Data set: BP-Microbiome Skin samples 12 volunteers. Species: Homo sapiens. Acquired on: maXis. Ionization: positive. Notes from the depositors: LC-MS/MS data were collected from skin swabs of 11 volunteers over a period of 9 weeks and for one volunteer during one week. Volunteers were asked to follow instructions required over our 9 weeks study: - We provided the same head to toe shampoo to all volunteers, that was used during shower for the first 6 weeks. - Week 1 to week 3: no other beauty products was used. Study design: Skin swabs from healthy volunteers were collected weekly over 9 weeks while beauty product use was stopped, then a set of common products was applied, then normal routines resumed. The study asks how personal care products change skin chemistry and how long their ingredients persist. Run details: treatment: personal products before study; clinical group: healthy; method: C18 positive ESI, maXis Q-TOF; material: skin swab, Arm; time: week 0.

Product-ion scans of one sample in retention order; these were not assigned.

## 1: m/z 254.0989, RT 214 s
| m/z | rel. int. |
|---|---|
| 99.1169 | 515 |
| 109.0977 | 607 |
| 133.0901 | 546 |
| 138.1367 | 288 |
| 163.0220 | 422 |
| 172.0988 | 804 |
| 173.1027 | 453 |
| 175.1041 | 402 |
| 190.0165 | 350 |
| 194.0772 | 597 |
| 195.0949 | 669 |
| 201.9769 | 453 |
| 203.1029 | 618 |
| 205.0368 | 309 |
| 207.0858 | 762 |
| 214.0085 | 484 |
| 217.1257 | 412 |
| 229.9248 | 474 |
| 231.0813 | 525 |
| 239.1558 | 422 |
| 254.1028 | 999 |

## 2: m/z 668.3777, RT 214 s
| m/z | rel. int. |
|---|---|
| 111.0436 | 333 |
| 133.0849 | 628 |
| 151.0979 | 300 |
| 217.1087 | 295 |
| 229.1002 | 322 |
| 235.1119 | 388 |
| 241.1042 | 404 |
| 261.1439 | 300 |
| 261.2014 | 295 |
| 283.1826 | 884 |
| 305.1609 | 480 |
| 345.1059 | 328 |
| 349.1818 | 999 |
| 365.0124 | 328 |
| 373.1766 | 355 |
| 383.1982 | 328 |
| 391.1882 | 333 |
| 400.1223 | 295 |
| 417.7249 | 360 |
| 419.1766 | 300 |
| 423.1748 | 300 |
| 437.2281 | 688 |
| 450.1442 | 311 |
| 460.1872 | 306 |
| 477.9075 | 426 |
| 481.2606 | 606 |
| 482.2612 | 333 |
| 525.2908 | 311 |
| 538.0869 | 371 |
| 567.2946 | 584 |
| 586.9647 | 300 |
| 611.3193 | 339 |
| 641.3809 | 300 |
| 645.3441 | 349 |
| 660.6498 | 300 |
| 665.9016 | 306 |

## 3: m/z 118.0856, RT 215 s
| m/z | rel. int. |
|---|---|
| 115.9975 | 135 |
| 118.0865 | 999 |

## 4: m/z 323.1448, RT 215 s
| m/z | rel. int. |
|---|---|
| 80.9470 | 682 |
| 121.0420 | 512 |
| 139.0705 | 694 |
| 139.1197 | 548 |
| 182.8885 | 804 |
| 197.1131 | 585 |
| 203.0717 | 597 |
| 213.1165 | 475 |
| 215.1341 | 914 |
| 227.1455 | 817 |
| 249.1324 | 804 |
| 263.1685 | 402 |
| 268.0868 | 707 |
| 279.2113 | 621 |
| 281.9852 | 487 |
| 282.0653 | 438 |
| 287.0990 | 329 |
| 288.1003 | 463 |
| 297.0703 | 341 |
| 303.1840 | 487 |
| 307.1805 | 366 |
| 323.1432 | 999 |

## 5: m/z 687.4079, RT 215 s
| m/z | rel. int. |
|---|---|
| 89.0597 | 669 |
| 109.0273 | 565 |
| 154.0470 | 481 |
| 199.0885 | 631 |
| 213.1136 | 547 |
| 217.1110 | 603 |
| 231.1176 | 622 |
| 241.1058 | 537 |
| 245.0824 | 679 |
| 277.1059 | 519 |
| 283.1781 | 735 |
| 285.1282 | 622 |
| 305.1630 | 575 |
| 307.1735 | 500 |
| 321.1293 | 565 |
| 327.2006 | 537 |
| 329.1479 | 556 |
| 338.1567 | 603 |
| 349.1786 | 547 |
| 371.2256 | 471 |
| 388.2579 | 509 |
| 389.2452 | 509 |
| 393.0320 | 594 |
| 393.2096 | 999 |
| 427.7164 | 650 |
| 437.2275 | 961 |
| 462.2535 | 565 |
| 491.8095 | 622 |
| 523.2950 | 688 |
| 533.0353 | 556 |
| 545.2442 | 490 |
| 628.3476 | 556 |
| 662.8896 | 575 |
| 665.3794 | 575 |
| 665.8723 | 594 |
| 670.6613 | 519 |

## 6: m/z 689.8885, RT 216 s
| m/z | rel. int. |
|---|---|
| 107.0455 | 423 |
| 133.0869 | 460 |
| 147.0350 | 481 |
| 153.0592 | 416 |
| 177.1144 | 467 |
| 212.1600 | 387 |
| 239.1467 | 438 |
| 257.1853 | 554 |
| 271.0832 | 408 |
| 285.1354 | 773 |
| 305.1666 | 445 |
| 321.1223 | 438 |
| 324.2899 | 467 |
| 327.1925 | 430 |
| 332.1882 | 430 |
| 344.2278 | 430 |
| 349.2053 | 452 |
| 357.0614 | 394 |
| 365.7231 | 452 |
| 366.0881 | 423 |
| 371.2334 | 547 |
| 388.2426 | 999 |
| 393.2012 | 532 |
| 402.7432 | 438 |
| 417.2213 | 722 |
| 447.7560 | 576 |
| 502.2558 | 460 |
| 505.2854 | 438 |
| 544.1078 | 452 |
| 611.3177 | 510 |
| 635.1332 | 416 |
| 662.8950 | 408 |
| 663.8986 | 539 |
| 665.8464 | 452 |
| 687.9268 | 518 |
| 689.8812 | 539 |

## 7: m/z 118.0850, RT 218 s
| m/z | rel. int. |
|---|---|
| 97.0458 | 237 |
| 99.9440 | 130 |
| 118.0854 | 999 |

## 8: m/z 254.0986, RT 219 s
| m/z | rel. int. |
|---|---|
| 93.0726 | 517 |
| 110.9473 | 262 |
| 123.1155 | 227 |
| 131.0842 | 290 |
| 137.0571 | 255 |
| 151.0784 | 213 |
| 153.9755 | 376 |
| 170.0432 | 340 |
| 172.0931 | 524 |
| 173.1080 | 312 |
| 173.1368 | 298 |
| 185.0565 | 262 |
| 186.1099 | 559 |
| 194.0745 | 496 |
| 195.0366 | 383 |
| 195.9038 | 184 |
| 210.0803 | 425 |
| 210.1264 | 340 |
| 211.9835 | 248 |
| 213.9300 | 418 |
| 227.0677 | 142 |
| 239.1283 | 496 |
| 254.1003 | 999 |

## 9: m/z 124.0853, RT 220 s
| m/z | rel. int. |
|---|---|
| 82.0237 | 395 |
| 83.0206 | 361 |
| 92.0494 | 187 |
| 96.9127 | 430 |
| 97.0262 | 520 |
| 100.0294 | 486 |
| 106.0135 | 333 |
| 107.0719 | 486 |
| 124.0875 | 999 |

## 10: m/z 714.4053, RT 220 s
| m/z | rel. int. |
|---|---|
| 109.0292 | 530 |
| 172.0529 | 398 |
| 177.1123 | 424 |
| 195.1227 | 504 |
| 242.8593 | 486 |
| 303.1523 | 389 |
| 303.8969 | 504 |
| 305.1477 | 654 |
| 310.9411 | 398 |
| 322.8345 | 486 |
| 323.1132 | 416 |
| 337.1925 | 389 |
| 359.0891 | 398 |
| 367.1578 | 451 |
| 395.0408 | 460 |
| 395.2146 | 442 |
| 415.1003 | 575 |
| 428.8948 | 416 |
| 437.2307 | 460 |
| 439.1324 | 398 |
| 461.2456 | 663 |
| 482.2721 | 477 |
| 491.2545 | 451 |
| 525.1068 | 477 |
| 533.2101 | 495 |
| 543.1484 | 407 |
| 585.2755 | 416 |
| 620.1823 | 530 |
| 637.6859 | 424 |
| 655.0922 | 486 |
| 695.8630 | 477 |
| 696.3823 | 486 |
| 699.4598 | 398 |
| 710.9259 | 486 |
| 711.3984 | 999 |
| 712.4214 | 407 |

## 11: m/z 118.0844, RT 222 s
| m/z | rel. int. |
|---|---|
| 100.0393 | 77 |
| 100.1129 | 27 |
| 101.0239 | 214 |
| 107.0208 | 325 |
| 118.0845 | 999 |

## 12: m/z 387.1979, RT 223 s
| m/z | rel. int. |
|---|---|
| 89.0623 | 349 |
| 122.0413 | 218 |
| 137.0942 | 249 |
| 145.0697 | 227 |
| 147.0759 | 218 |
| 151.0368 | 144 |
| 167.1032 | 292 |
| 175.1198 | 236 |
| 191.1086 | 192 |
| 195.1031 | 192 |
| 197.1159 | 214 |
| 204.0132 | 87 |
| 205.0310 | 214 |
| 233.0497 | 148 |
| 239.0820 | 161 |
| 259.1367 | 183 |
| 269.1586 | 144 |
| 285.1587 | 218 |
| 295.1033 | 196 |
| 303.1520 | 183 |
| 307.1804 | 157 |
| 307.3024 | 52 |
| 308.2056 | 170 |
| 311.2529 | 122 |
| 315.0734 | 188 |
| 317.1729 | 240 |
| 327.2246 | 140 |
| 335.1947 | 214 |
| 343.1613 | 175 |
| 344.2227 | 205 |
| 349.2459 | 327 |
| 354.2344 | 179 |
| 367.1003 | 218 |
| 369.1851 | 166 |
| 387.1990 | 999 |

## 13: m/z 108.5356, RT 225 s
| m/z | rel. int. |
|---|---|
| 86.0066 | 386 |
| 87.0013 | 275 |
| 89.5132 | 270 |
| 97.5104 | 347 |
| 98.5114 | 999 |

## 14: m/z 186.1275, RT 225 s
| m/z | rel. int. |
|---|---|
| 75.0248 | 469 |
| 93.0361 | 469 |
| 99.0634 | 669 |
| 107.0866 | 469 |
| 119.9813 | 495 |
| 129.0934 | 408 |
| 133.0993 | 382 |
| 142.1230 | 573 |
| 145.1032 | 443 |
| 147.0301 | 478 |
| 148.9746 | 348 |
| 157.0743 | 339 |
| 162.0285 | 625 |
| 163.1142 | 999 |
| 164.1127 | 426 |
| 165.0818 | 478 |
| 179.7832 | 417 |
| 180.0151 | 565 |
| 181.1264 | 495 |
| 186.1301 | 348 |

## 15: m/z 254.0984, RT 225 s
| m/z | rel. int. |
|---|---|
| 91.0526 | 358 |
| 121.1076 | 641 |
| 135.9642 | 226 |
| 157.1192 | 270 |
| 157.2014 | 94 |
| 169.1551 | 270 |
| 170.9568 | 327 |
| 172.0927 | 999 |
| 172.1415 | 201 |
| 173.0974 | 251 |
| 194.9921 | 346 |
| 195.0948 | 327 |
| 196.0011 | 408 |
| 197.1243 | 258 |
| 209.1534 | 358 |
| 210.0860 | 264 |
| 212.0065 | 364 |
| 213.0150 | 119 |
| 213.9357 | 308 |
| 217.1901 | 320 |
| 223.1395 | 270 |
| 226.1010 | 189 |
| 237.1402 | 283 |

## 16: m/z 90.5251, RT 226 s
| m/z | rel. int. |
|---|---|
| 88.0260 | 999 |
| 88.5210 | 514 |
| 90.5241 | 709 |

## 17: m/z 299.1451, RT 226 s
| m/z | rel. int. |
|---|---|
| 94.0821 | 289 |
| 111.1140 | 341 |
| 130.9999 | 208 |
| 141.1411 | 180 |
| 176.0681 | 208 |
| 191.1223 | 246 |
| 195.1253 | 213 |
| 201.0173 | 213 |
| 219.1279 | 279 |
| 221.1424 | 166 |
| 225.0947 | 194 |
| 232.9647 | 90 |
| 235.9935 | 194 |
| 236.2501 | 223 |
| 238.9129 | 365 |
| 239.2418 | 260 |
| 251.1697 | 156 |
| 251.9706 | 265 |
| 256.0514 | 246 |
| 257.2504 | 275 |
| 270.0693 | 114 |
| 275.2594 | 251 |
| 279.0783 | 204 |
| 281.1078 | 237 |
| 283.0793 | 265 |
| 283.1917 | 180 |
| 284.3401 | 128 |
| 297.1284 | 185 |
| 299.1468 | 999 |

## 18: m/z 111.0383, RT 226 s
| m/z | rel. int. |
|---|---|
| 91.1209 | 611 |
| 99.0139 | 999 |
| 99.0951 | 888 |
| 100.1089 | 980 |

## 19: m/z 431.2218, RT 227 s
| m/z | rel. int. |
|---|---|
| 97.0594 | 327 |
| 103.0743 | 408 |
| 135.0743 | 220 |
| 155.1023 | 415 |
| 174.8226 | 258 |
| 189.0885 | 333 |
| 193.1421 | 371 |
| 196.1263 | 270 |
| 209.1562 | 289 |
| 212.1454 | 245 |
| 221.1336 | 214 |
| 227.0615 | 308 |
| 227.1184 | 295 |
| 239.8602 | 327 |
| 243.0636 | 352 |
| 262.9201 | 308 |
| 294.2092 | 258 |
| 307.2466 | 270 |
| 309.1346 | 264 |
| 311.1722 | 276 |
| 341.1608 | 465 |
| 345.2229 | 283 |
| 347.1833 | 339 |
| 359.1038 | 333 |
| 362.0936 | 220 |
| 372.0916 | 377 |
| 373.8922 | 226 |
| 377.2285 | 364 |
| 396.1910 | 402 |
| 396.2385 | 251 |
| 403.4014 | 214 |
| 413.2106 | 327 |
| 418.1472 | 371 |
| 429.1374 | 220 |
| 429.2197 | 333 |
| 431.2261 | 999 |

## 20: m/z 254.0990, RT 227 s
| m/z | rel. int. |
|---|---|
| 133.0855 | 108 |
| 141.1293 | 323 |
| 153.1304 | 263 |
| 163.0727 | 323 |
| 172.0963 | 999 |
| 173.0999 | 233 |
| 176.0497 | 455 |
| 191.0646 | 257 |
| 192.8742 | 383 |
| 192.9957 | 185 |
| 194.0715 | 203 |
| 195.1364 | 323 |
| 214.0025 | 317 |
| 219.1309 | 383 |
| 219.1750 | 72 |
| 231.9342 | 209 |
| 235.1362 | 239 |
| 236.0363 | 54 |
| 236.9442 | 257 |
| 237.1340 | 203 |
| 237.2228 | 311 |
| 237.2993 | 144 |
| 239.1466 | 317 |
| 251.0437 | 329 |
| 252.0747 | 96 |
| 254.0988 | 515 |

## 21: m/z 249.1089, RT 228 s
| m/z | rel. int. |
|---|---|
| 97.1025 | 207 |
| 161.0759 | 383 |
| 172.0997 | 257 |
| 175.0435 | 267 |
| 190.8531 | 272 |
| 191.0167 | 212 |
| 215.0916 | 222 |
| 229.9826 | 272 |
| 236.1096 | 232 |
| 237.0943 | 282 |
| 246.9470 | 151 |
| 249.1069 | 999 |

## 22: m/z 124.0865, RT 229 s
| m/z | rel. int. |
|---|---|
| 91.0280 | 762 |
| 100.1288 | 119 |
| 105.9377 | 457 |
| 109.0374 | 398 |
| 124.0895 | 999 |

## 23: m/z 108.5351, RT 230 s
| m/z | rel. int. |
|---|---|
| 78.0016 | 987 |
| 87.0050 | 999 |
| 88.0260 | 746 |

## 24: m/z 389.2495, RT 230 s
| m/z | rel. int. |
|---|---|
| 98.0589 | 138 |
| 123.0404 | 82 |
| 131.9892 | 103 |
| 137.9638 | 108 |
| 167.0339 | 105 |
| 167.0853 | 75 |
| 172.0971 | 52 |
| 174.0219 | 115 |
| 185.0536 | 80 |
| 185.0807 | 87 |
| 197.1326 | 92 |
| 227.1185 | 65 |
| 251.1225 | 91 |
| 284.9976 | 78 |
| 285.9515 | 63 |
| 293.1089 | 89 |
| 302.1699 | 91 |
| 329.1009 | 59 |
| 333.1778 | 92 |
| 338.1075 | 61 |
| 341.2454 | 99 |
| 345.9103 | 54 |
| 347.1982 | 63 |
| 351.1224 | 73 |
| 353.1988 | 99 |
| 356.9898 | 77 |
| 369.1600 | 70 |
| 371.2293 | 68 |
| 371.9153 | 54 |
| 373.1776 | 71 |
| 378.2718 | 94 |
| 387.1385 | 71 |
| 387.1894 | 63 |
| 387.2350 | 108 |
| 387.2563 | 80 |
| 389.2527 | 999 |

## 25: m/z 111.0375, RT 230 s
| m/z | rel. int. |
|---|---|
| 87.0106 | 777 |
| 97.0300 | 902 |
| 99.0120 | 999 |

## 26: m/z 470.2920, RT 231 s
| m/z | rel. int. |
|---|---|
| 89.0567 | 225 |
| 125.0953 | 183 |
| 133.0827 | 193 |
| 146.0891 | 193 |
| 155.1048 | 186 |
| 170.1105 | 239 |
| 174.0376 | 162 |
| 177.1099 | 218 |
| 181.0488 | 155 |
| 186.1179 | 162 |
| 189.1132 | 267 |
| 199.1446 | 172 |
| 215.1243 | 999 |
| 221.1366 | 253 |
| 240.1467 | 267 |
| 255.0313 | 208 |
| 263.1427 | 155 |
| 268.1160 | 155 |
| 315.8325 | 179 |
| 328.1135 | 250 |
| 331.2213 | 151 |
| 337.1338 | 179 |
| 378.1712 | 155 |
| 385.2555 | 197 |
| 391.9331 | 148 |
| 396.1990 | 172 |
| 411.2128 | 148 |
| 414.2742 | 148 |
| 426.9124 | 169 |
| 435.0135 | 239 |
| 435.2473 | 281 |
| 454.2657 | 264 |
| 462.7194 | 158 |
| 467.7060 | 165 |
| 468.2694 | 320 |
| 468.3056 | 232 |

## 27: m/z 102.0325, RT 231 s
| m/z | rel. int. |
|---|---|
| 88.0242 | 999 |
| 97.0300 | 839 |
| 97.9664 | 210 |

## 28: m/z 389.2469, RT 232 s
| m/z | rel. int. |
|---|---|
| 103.0824 | 916 |
| 111.0415 | 819 |
| 113.0574 | 375 |
| 113.1335 | 500 |
| 129.0578 | 735 |
| 171.0426 | 624 |
| 211.0611 | 458 |
| 215.1034 | 694 |
| 215.1734 | 999 |
| 216.0052 | 416 |
| 216.0695 | 583 |
| 222.0185 | 749 |
| 237.0424 | 500 |
| 237.7315 | 416 |
| 237.7683 | 333 |
| 240.1437 | 597 |
| 258.2448 | 639 |
| 259.0793 | 902 |
| 261.2243 | 444 |
| 295.1479 | 791 |
| 315.8115 | 347 |
| 317.9312 | 624 |
| 319.0878 | 527 |
| 331.1273 | 430 |
| 335.1804 | 652 |
| 346.0584 | 430 |
| 352.2021 | 514 |
| 354.1860 | 610 |
| 360.6616 | 708 |
| 369.1870 | 749 |
| 371.1606 | 444 |
| 371.2755 | 472 |
| 371.3061 | 347 |
| 387.1387 | 402 |
| 387.2348 | 888 |
| 387.2689 | 610 |

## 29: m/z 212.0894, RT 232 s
| m/z | rel. int. |
|---|---|
| 107.0858 | 500 |
| 130.0880 | 660 |
| 136.1810 | 406 |
| 149.0644 | 406 |
| 151.9740 | 440 |
| 157.8377 | 330 |
| 163.9727 | 466 |
| 170.0768 | 440 |
| 175.0384 | 406 |
| 193.0483 | 610 |
| 193.0870 | 381 |
| 193.9692 | 372 |
| 195.1255 | 643 |
| 212.0877 | 999 |

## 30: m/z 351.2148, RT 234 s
| m/z | rel. int. |
|---|---|
| 100.8643 | 314 |
| 107.0497 | 270 |
| 119.0838 | 149 |
| 125.0910 | 157 |
| 136.0768 | 274 |
| 137.1642 | 141 |
| 145.1226 | 254 |
| 157.9202 | 173 |
| 161.0534 | 185 |
| 165.0641 | 133 |
| 184.0816 | 201 |
| 197.0547 | 161 |
| 215.1210 | 226 |
| 220.9034 | 161 |
| 229.1425 | 177 |
| 248.9381 | 161 |
| 249.0981 | 210 |
| 261.0864 | 201 |
| 266.1874 | 222 |
| 285.1490 | 149 |
| 285.1859 | 230 |
| 289.0698 | 165 |
| 293.0242 | 149 |
| 303.1351 | 185 |
| 311.1270 | 306 |
| 316.0237 | 149 |
| 320.3677 | 145 |
| 329.0724 | 189 |
| 332.9533 | 185 |
| 333.2290 | 205 |
| 335.2425 | 165 |
| 335.2716 | 177 |
| 336.1786 | 141 |
| 337.1342 | 153 |
| 349.1949 | 157 |
| 351.2122 | 999 |

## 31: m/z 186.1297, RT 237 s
| m/z | rel. int. |
|---|---|
| 80.9452 | 384 |
| 82.0741 | 651 |
| 91.0508 | 419 |
| 93.8741 | 196 |
| 101.0580 | 535 |
| 107.0497 | 401 |
| 117.9627 | 375 |
| 117.9822 | 562 |
| 121.0683 | 455 |
| 123.1221 | 785 |
| 127.0935 | 455 |
| 130.9727 | 330 |
| 131.9734 | 375 |
| 132.1059 | 678 |
| 139.9864 | 303 |
| 143.9586 | 250 |
| 145.1035 | 473 |
| 146.0292 | 294 |
| 146.1085 | 392 |
| 147.1122 | 500 |
| 161.9679 | 339 |
| 163.1110 | 999 |
| 163.9346 | 339 |
| 164.1103 | 410 |
| 167.1368 | 285 |
| 167.9757 | 731 |
| 169.1211 | 616 |
| 176.0710 | 571 |
| 181.1211 | 928 |
| 182.1769 | 277 |
| 186.1314 | 606 |

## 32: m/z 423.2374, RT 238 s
| m/z | rel. int. |
|---|---|
| 144.0636 | 463 |
| 149.0281 | 374 |
| 155.0703 | 641 |
| 161.0988 | 520 |
| 162.1577 | 341 |
| 189.0505 | 398 |
| 193.0484 | 349 |
| 199.0971 | 414 |
| 213.1092 | 479 |
| 214.1133 | 463 |
| 217.1103 | 999 |
| 217.1492 | 341 |
| 223.1575 | 439 |
| 226.9390 | 366 |
| 227.1323 | 349 |
| 231.1213 | 479 |
| 233.0863 | 463 |
| 237.1588 | 528 |
| 247.9573 | 414 |
| 257.1057 | 422 |
| 265.1137 | 276 |
| 275.9623 | 268 |
| 341.0584 | 430 |
| 347.2023 | 382 |
| 365.2481 | 414 |
| 383.2762 | 268 |
| 387.1976 | 682 |
| 387.2406 | 544 |
| 388.1644 | 447 |
| 388.1957 | 422 |
| 390.8441 | 374 |
| 405.1486 | 276 |
| 405.2006 | 292 |
| 407.3002 | 447 |
| 420.9533 | 479 |
| 421.2477 | 455 |

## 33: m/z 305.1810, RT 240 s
| m/z | rel. int. |
|---|---|
| 95.0875 | 541 |
| 105.0719 | 480 |
| 129.8658 | 252 |
| 131.1160 | 290 |
| 141.0869 | 320 |
| 148.0757 | 320 |
| 149.1348 | 366 |
| 154.0050 | 229 |
| 167.1033 | 420 |
| 173.9721 | 336 |
| 187.1065 | 267 |
| 193.1201 | 480 |
| 229.0881 | 435 |
| 236.0455 | 297 |
| 238.0503 | 450 |
| 242.9087 | 175 |
| 243.1722 | 496 |
| 245.1504 | 999 |
| 245.7863 | 137 |
| 246.1482 | 374 |
| 254.0576 | 442 |
| 265.1049 | 397 |
| 269.2206 | 389 |
| 271.1747 | 145 |
| 275.7937 | 328 |
| 277.0927 | 412 |
| 280.0523 | 412 |
| 281.0531 | 473 |
| 285.2830 | 229 |
| 286.2777 | 320 |
| 303.1244 | 328 |

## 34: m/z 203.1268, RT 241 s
| m/z | rel. int. |
|---|---|
| 76.0736 | 267 |
| 111.0875 | 290 |
| 129.0933 | 262 |
| 137.0592 | 235 |
| 139.0751 | 272 |
| 143.9942 | 258 |
| 145.0050 | 124 |
| 157.0984 | 276 |
| 157.1156 | 253 |
| 161.0834 | 180 |
| 162.0006 | 483 |
| 175.0919 | 290 |
| 176.1024 | 387 |
| 181.9486 | 262 |
| 184.1028 | 322 |
| 185.1116 | 239 |
| 186.1179 | 267 |
| 191.1662 | 239 |
| 196.1318 | 281 |
| 203.1249 | 999 |

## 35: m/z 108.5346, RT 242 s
| m/z | rel. int. |
|---|---|
| 98.0155 | 524 |
| 98.5116 | 999 |
| 104.0190 | 539 |

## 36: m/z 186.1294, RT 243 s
| m/z | rel. int. |
|---|---|
| 99.0635 | 356 |
| 113.9618 | 375 |
| 127.0888 | 299 |
| 131.0865 | 337 |
| 140.0781 | 242 |
| 153.0912 | 261 |
| 163.1124 | 223 |
| 181.1238 | 999 |
| 183.2086 | 255 |
| 186.1262 | 318 |

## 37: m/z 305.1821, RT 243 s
| m/z | rel. int. |
|---|---|
| 97.1026 | 267 |
| 101.0440 | 267 |
| 101.0760 | 358 |
| 107.0702 | 177 |
| 107.9690 | 192 |
| 113.0595 | 237 |
| 121.0136 | 192 |
| 125.1109 | 303 |
| 126.1001 | 278 |
| 128.0700 | 242 |
| 129.0889 | 222 |
| 131.9208 | 91 |
| 148.0081 | 308 |
| 157.0769 | 298 |
| 169.0466 | 217 |
| 185.1484 | 762 |
| 188.0513 | 338 |
| 216.1075 | 222 |
| 228.0003 | 247 |
| 245.1544 | 999 |
| 246.1508 | 257 |
| 247.1627 | 161 |
| 261.1248 | 363 |
| 262.1023 | 202 |
| 267.1113 | 161 |
| 270.1381 | 237 |
| 271.1545 | 227 |
| 281.0614 | 227 |
| 285.2708 | 197 |
| 287.1867 | 202 |
| 289.1735 | 454 |
| 290.1624 | 293 |
| 303.1245 | 192 |
| 305.1813 | 237 |

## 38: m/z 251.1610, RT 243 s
| m/z | rel. int. |
|---|---|
| 114.0913 | 369 |
| 121.0289 | 596 |
| 121.1186 | 92 |
| 152.0868 | 378 |
| 171.1129 | 76 |
| 179.0191 | 411 |
| 199.0325 | 420 |
| 204.0105 | 185 |
| 205.9345 | 311 |
| 209.9363 | 277 |
| 211.0178 | 378 |
| 226.9239 | 285 |
| 229.0190 | 395 |
| 229.9887 | 529 |
| 233.1227 | 504 |
| 234.9535 | 579 |
| 249.1450 | 613 |
| 251.1622 | 999 |

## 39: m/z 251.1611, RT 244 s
| m/z | rel. int. |
|---|---|
| 107.0888 | 567 |
| 148.1243 | 373 |
| 151.9717 | 373 |
| 167.0366 | 97 |
| 167.1086 | 268 |
| 175.1069 | 462 |
| 177.0695 | 320 |
| 189.0806 | 507 |
| 193.1147 | 410 |
| 207.1717 | 350 |
| 212.1399 | 313 |
| 226.9570 | 380 |
| 243.0481 | 350 |
| 243.9915 | 104 |
| 244.1778 | 179 |
| 251.1626 | 999 |

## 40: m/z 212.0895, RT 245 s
| m/z | rel. int. |
|---|---|
| 95.0896 | 973 |
| 119.0925 | 815 |
| 123.1177 | 657 |
| 123.9662 | 671 |
| 135.1220 | 999 |
| 141.0870 | 684 |
| 155.1000 | 526 |
| 165.1265 | 684 |
| 168.0427 | 802 |
| 175.1568 | 578 |
| 179.0484 | 565 |
| 187.1420 | 447 |
| 189.9974 | 618 |
| 193.9167 | 539 |
| 195.1196 | 723 |
| 209.1220 | 145 |
| 212.0903 | 973 |
